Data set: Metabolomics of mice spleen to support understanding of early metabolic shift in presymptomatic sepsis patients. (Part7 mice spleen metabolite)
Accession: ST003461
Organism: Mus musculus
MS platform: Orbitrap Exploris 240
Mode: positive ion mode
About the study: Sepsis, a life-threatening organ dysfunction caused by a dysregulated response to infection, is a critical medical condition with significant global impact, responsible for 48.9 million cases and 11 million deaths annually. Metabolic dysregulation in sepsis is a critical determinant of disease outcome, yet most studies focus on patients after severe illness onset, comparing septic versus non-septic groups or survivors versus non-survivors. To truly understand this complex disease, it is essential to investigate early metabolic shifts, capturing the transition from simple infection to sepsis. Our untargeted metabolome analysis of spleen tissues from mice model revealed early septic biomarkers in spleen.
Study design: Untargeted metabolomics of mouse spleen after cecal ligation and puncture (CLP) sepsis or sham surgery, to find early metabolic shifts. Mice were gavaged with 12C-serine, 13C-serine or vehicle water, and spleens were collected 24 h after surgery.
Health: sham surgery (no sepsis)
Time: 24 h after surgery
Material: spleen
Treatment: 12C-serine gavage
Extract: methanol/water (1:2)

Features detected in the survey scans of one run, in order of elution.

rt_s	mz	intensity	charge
497	832.505	3.7e5	-
497	299.062	3.4e5	-
497	225.061	3.1e5	-
497	428.891	3.1e5	-
497	298.082	3.0e5	-
497	452.870	2.7e5	-
497	876.532	2.6e5	-
497	299.079	2.1e5	-
497	454.867	2.0e5	-
497	268.227	6.8e5	-
497	700.427	5.1e5	1
497	656.401	4.2e5	-
497	290.209	2.0e5	-
497	225.185	1.5e5	-
498	612.374	3.8e5	-
498	243.195	2.4e5	-
498	439.353	1.6e5	-
498	325.201	5.8e5	-
498	711.440	2.8e5	2
498	733.954	1.2e5	-
498	315.289	1.2e5	-
499	667.414	8.4e5	2
499	689.427	4.6e5	2
499	185.154	4.3e5	-
499	167.143	3.8e5	-
499	337.271	3.6e5	-
499	267.157	2.5e5	-
499	279.195	2.3e5	-
499	149.132	1.8e5	-
500	244.227	1.3e5	-
500	209.190	8.4e5	1
500	191.179	8.1e5	-
500	249.183	8.0e5	1
500	135.117	3.9e5	-
500	315.157	2.8e5	-
500	153.127	2.4e5	-
500	121.101	1.7e5	-
501	310.201	7.1e5	-
501	920.559	5.2e5	1
501	221.117	4.3e5	-
501	964.584	2.9e5	1
501	237.185	2.6e5	-
501	366.865	1.2e5	-
501	291.253	1.0e5	-
502	832.505	1.2e6	1
502	294.206	1.1e6	1
502	876.531	8.0e5	1
502	272.258	3.0e5	-
502	460.781	2.9e5	-
502	288.253	2.8e5	-
502	394.743	2.6e5	-
502	307.248	2.5e5	-
502	277.180	2.5e5	-
502	438.769	1.6e5	-
502	313.237	1.1e5	-
502	512.795	1.1e5	-
502	175.096	7.3e5	-
502	403.256	6.7e5	2
502	101.023	4.7e5	-
502	119.034	4.0e5	-
502	392.243	2.9e5	-
502	269.173	2.5e5	-
502	253.141	2.5e5	-
502	416.756	2.5e5	-
502	157.086	2.0e5	-
502	725.521	1.1e5	-
503	524.322	1.0e6	1
503	480.296	6.9e5	-
503	436.269	3.5e5	-
503	413.266	1.2e5	-
503	217.068	1.2e5	-
504	367.257	4.2e5	-
505	296.222	1.6e5	-
505	281.117	1.4e5	-
506	330.227	3.2e5	-
506	86.060	2.4e5	-
506	216.196	1.5e5	-
506	104.071	1.2e5	-
506	183.102	4.6e5	-
506	256.191	4.3e5	-
506	265.180	2.5e5	-
506	165.091	2.0e5	-
506	315.157	1.9e5	-
507	310.201	7.8e5	-
507	368.301	4.2e5	-
508	301.248	6.5e5	-
508	289.194	2.6e5	-
508	291.195	1.1e6	1
508	331.188	9.0e5	-
508	165.055	3.8e5	-
508	253.143	3.3e5	-
508	197.081	2.8e5	-
508	307.248	2.3e5	-
508	347.162	1.6e5	-
508	235.133	1.4e5	-
510	365.278	7.3e5	-
510	240.232	3.0e5	-
510	293.175	1.5e5	-
510	280.248	8.5e5	-
510	186.185	2.8e5	-
510	279.195	1.1e5	-
511	221.117	1.1e6	1
511	238.144	7.0e5	-
511	263.222	4.6e5	-
511	320.243	3.9e5	-
511	294.206	3.9e5	-
511	315.135	3.5e5	-
512	384.296	1.2e5	-
512	230.211	4.3e5	-
512	367.245	1.8e5	-
512	313.237	1.6e5	-
512	327.253	1.3e5	-
512	335.219	1.1e5	-
512	295.226	1.1e5	-
513	594.396	1.7e5	-
513	395.364	1.1e5	-
513	281.173	1.1e5	-
514	603.370	1.1e5	-
514	537.330	1.5e5	-
516	241.216	1.7e5	-
516	559.342	1.2e5	-
516	73.066	1.3e5	-
517	256.300	7.9e5	1
517	703.508	1.3e5	-
518	279.195	1.1e5	-
518	247.167	1.5e5	-
519	337.246	1.9e5	-
519	255.122	1.7e5	-
519	332.331	1.2e5	-
520	267.157	7.6e5	-
520	189.112	7.1e5	-
520	129.055	6.4e5	-
520	87.044	6.4e5	-
520	316.321	2.3e5	-
520	323.221	1.1e5	-
521	297.242	4.8e5	1
521	332.280	4.6e5	-
521	337.235	4.6e5	-
521	315.253	3.1e5	-
522	382.296	4.4e5	-
522	279.232	3.9e5	-
522	181.159	2.4e5	-
522	404.277	1.2e5	-
522	163.148	1.1e5	-
522	315.264	7.6e5	1
522	499.314	1.0e5	-
524	221.190	1.4e5	-
524	219.174	3.1e5	-
524	186.185	2.3e5	-
524	225.132	1.0e5	-
525	163.075	3.4e5	-
525	343.154	1.3e5	-
526	161.096	5.9e5	-
526	212.201	5.2e5	-
526	279.204	3.9e5	-
526	98.984	3.4e5	-
526	177.127	3.2e5	-
526	211.109	2.9e5	-
526	193.122	1.7e5	-
526	155.047	1.7e5	-
526	226.141	1.5e5	-
526	288.253	1.4e5	-
526	159.117	1.4e5	-
526	397.343	1.1e5	-
526	176.119	1.4e5	-
526	175.112	1.3e5	-
526	258.279	1.2e5	-
527	286.238	1.4e5	-
527	681.996	1.3e5	-
528	269.211	2.0e5	-
528	185.154	1.7e5	-
528	548.452	1.5e5	-
528	548.504	1.2e5	-
528	146.974	1.0e5	-
528	395.309	1.2e6	1
528	358.282	1.2e6	-
528	213.149	1.2e6	-
528	825.633	1.1e6	-
528	451.276	5.3e5	-
528	444.362	4.8e5	-
528	429.340	4.3e5	-
528	467.239	3.4e5	-
528	376.294	2.7e5	-
528	540.269	2.6e5	-
528	503.290	2.2e5	-
528	613.169	1.3e5	-
528	587.366	1.2e5	-
528	341.305	1.1e5	-
529	316.321	6.1e5	-
529	267.172	5.1e5	-
529	271.238	3.7e5	-
529	581.232	1.8e5	-
529	476.306	1.0e5	-
530	257.211	1.0e6	1
530	349.258	5.2e5	-
530	357.244	2.1e5	-
530	387.214	7.3e5	1
530	366.285	6.9e5	1
530	397.237	2.8e5	-
530	415.247	2.3e5	-
